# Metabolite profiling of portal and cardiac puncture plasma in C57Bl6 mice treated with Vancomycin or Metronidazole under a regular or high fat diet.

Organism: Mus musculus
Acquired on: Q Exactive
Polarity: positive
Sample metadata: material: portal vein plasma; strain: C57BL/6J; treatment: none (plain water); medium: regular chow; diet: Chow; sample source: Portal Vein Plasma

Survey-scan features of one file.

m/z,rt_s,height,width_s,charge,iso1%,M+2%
173.106,368,7.7e5,4,1,11,-
628.323,368,6.2e5,4,1,33,7
206.080,368,3.6e5,3,1,12,-
132.076,368,3.3e5,1,-,-,-
300.287,368,3.3e5,4,1,21,-
162.075,368,2.5e5,2,-,-,-
245.088,368,2.2e5,3,1,24,-
102.127,369,9.5e5,24,-,-,-
80.024,369,9.3e5,2,-,-,-
136.075,369,2.4e5,4,-,-,-
517.302,369,3.3e5,6,-,-,-
491.008,369,2.3e5,5,-,-,-
101.070,369,4.2e5,16,-,-,-
525.031,369,2.7e5,5,3,96,-
578.734,369,2.5e5,6,-,-,-
360.147,370,5.3e5,3,1,16,-
171.185,370,3.5e5,7,1,15,-
325.110,370,2.2e5,3,-,-,-
516.298,370,1.3e6,6,-,-,-
124.086,370,4.4e5,28,-,-,-
124.075,370,4.4e5,3,1,12,-
559.387,370,2.2e5,2,3,60,-
139.122,370,2.9e5,32,-,-,-
150.057,370,3.4e6,4,1,6,5
144.174,370,2.8e5,2,-,-,-
86.059,371,7.4e5,4,-,-,-
537.377,371,4.4e5,3,1,18,-
277.087,371,6.5e5,2,-,-,-
79.024,371,2.7e5,3,-,-,-
324.124,371,6.5e5,2,-,-,-
537.878,371,5.2e5,3,-,-,-
286.152,371,3.7e5,2,-,-,-
232.062,372,2.3e6,3,-,-,-
343.121,372,2.0e6,3,-,-,-
338.084,372,9.9e5,6,-,-,-
79.022,372,8.2e5,2,-,-,-
474.202,372,8.1e5,2,-,-,-
78.045,372,3.9e5,2,-,-,-
546.162,372,1.7e6,3,1,15,-
204.012,372,1.3e6,2,-,-,-
544.239,372,1.1e6,3,-,-,-
640.011,372,7.7e5,1,-,-,-
77.037,373,9.2e5,3,-,-,-
159.944,373,5.2e5,2,-,-,-
78.045,374,2.1e6,1,-,-,-
408.295,374,9.0e5,2,-,-,-
230.043,374,2.4e6,5,-,-,-
131.060,374,2.0e6,2,-,-,-
91.053,374,1.1e6,3,-,-,-
118.064,374,3.7e6,3,-,-,-
78.045,374,2.9e6,2,-,-,-
77.037,375,2.7e6,3,-,-,-
227.058,375,2.3e6,2,-,-,-
123.060,375,1.2e6,4,-,-,-
107.048,375,8.5e5,3,-,-,-
208.042,375,2.6e6,4,-,-,-
144.080,376,3.2e6,3,-,-,-
77.037,376,2.4e6,1,-,-,-
160.001,376,2.4e6,4,-,-,-
282.061,376,2.4e6,3,-,-,-
640.015,376,2.6e6,4,-,-,-
408.303,376,2.1e6,2,-,-,-
160.061,376,9.7e5,3,-,-,-
160.003,376,1.8e6,2,-,-,-
127.020,377,1.8e6,2,-,-,-
706.098,377,1.7e6,1,-,-,-
454.075,377,2.8e6,3,-,-,-
398.030,377,2.0e6,3,-,-,-
523.045,378,9.0e5,2,-,-,-
108.011,378,2.0e6,3,-,-,-
501.063,378,2.0e6,2,-,-,-
376.048,378,1.3e6,2,-,-,-
626.075,378,1.1e6,1,-,-,-
167.047,378,1.8e6,3,-,-,-
127.021,378,1.6e6,2,-,-,-
221.090,378,2.9e5,2,-,-,-
526.290,378,2.2e6,3,-,-,-
773.069,378,6.3e5,1,-,-,-
273.017,378,4.8e5,2,-,-,-
149.999,379,4.1e5,2,-,-,-
143.048,379,4.0e5,1,-,-,-
169.985,379,8.0e5,3,-,-,-
319.109,379,4.4e5,2,-,-,-
80.020,379,3.1e5,6,-,-,-
171.185,380,4.7e5,18,-,-,-
503.293,380,4.3e5,3,-,-,-
145.169,380,3.3e5,6,-,-,-
559.890,380,2.2e5,2,-,-,-
196.153,380,2.2e5,1,-,-,-
198.184,380,5.2e5,18,-,-,-
239.147,380,4.2e5,17,-,-,-
122.096,380,3.9e5,7,-,-,-
139.122,380,3.4e5,10,-,-,-
467.294,380,3.3e5,1,-,-,-
720.484,380,2.3e5,2,-,-,-
520.358,380,2.1e5,3,-,-,-
204.040,380,2.7e6,3,-,-,-
144.981,380,8.2e5,6,-,-,-
130.158,380,7.1e5,7,-,-,-
151.096,380,5.5e5,16,-,-,-
